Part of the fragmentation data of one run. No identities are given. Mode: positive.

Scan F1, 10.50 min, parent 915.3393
576.5048|1 577.5213|2 578.5210|3 599.5014|2 600.5049|4
601.5179|18 602.5217|31 603.5343|12 604.5371|22 609.8689|2
610.8738|24 611.8807|26 612.8861|15 613.8904|5 627.5320|2
628.5374|4 884.7812|3 915.3361|100

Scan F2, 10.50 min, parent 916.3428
610.8732|9 611.8809|42 612.8876|36 613.8926|13 916.3420|100

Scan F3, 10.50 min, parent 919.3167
611.8798|19 612.8859|20 613.8927|60 614.8963|100 615.8978|5
916.3414|21

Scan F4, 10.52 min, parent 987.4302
88.1121|14 102.1274|4 905.7633|6 955.7744|9 958.8771|5
984.4129|7 984.7950|7 984.8967|100 987.4278|77

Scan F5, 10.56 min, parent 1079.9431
184.0724|15 795.6734|2 797.6954|1 970.8759|5 984.8014|5
984.8961|25 1079.9446|100

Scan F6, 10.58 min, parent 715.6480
369.3523|100 370.3557|94 381.3520|10

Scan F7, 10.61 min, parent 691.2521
135.1162|4 147.1164|6 161.1321|7 243.2105|5 369.3513|100
370.3548|95 674.5955|5

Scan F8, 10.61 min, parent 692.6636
369.3521|46 370.3554|100 371.3592|56

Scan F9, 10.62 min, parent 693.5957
369.3525|35 370.3557|98 371.3592|100 372.3624|29

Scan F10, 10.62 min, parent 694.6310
369.3516|21 370.3557|76 371.3584|100 372.3618|54 373.3651|10
579.5363|26 694.6276|23

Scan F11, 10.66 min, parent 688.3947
283.2447|4 297.2556|5 311.2721|5 369.3499|11 381.3521|100
383.3683|19 678.4677|6 678.6171|27 678.6442|7

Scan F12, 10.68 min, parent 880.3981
551.5050|34 577.5195|100 578.5220|47 579.5272|91 580.5305|93
581.5333|40 582.5444|5 604.5390|21 605.5427|55 606.5460|62
607.5488|26 850.7888|48

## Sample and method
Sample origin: Mus musculus
Study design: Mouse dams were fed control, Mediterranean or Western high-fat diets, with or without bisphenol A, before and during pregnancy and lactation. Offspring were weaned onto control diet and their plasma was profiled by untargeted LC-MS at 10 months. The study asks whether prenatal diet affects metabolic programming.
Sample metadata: treatment: maternal Western high-fat diet, no BPA; material: plasma; time: 10 months
Project: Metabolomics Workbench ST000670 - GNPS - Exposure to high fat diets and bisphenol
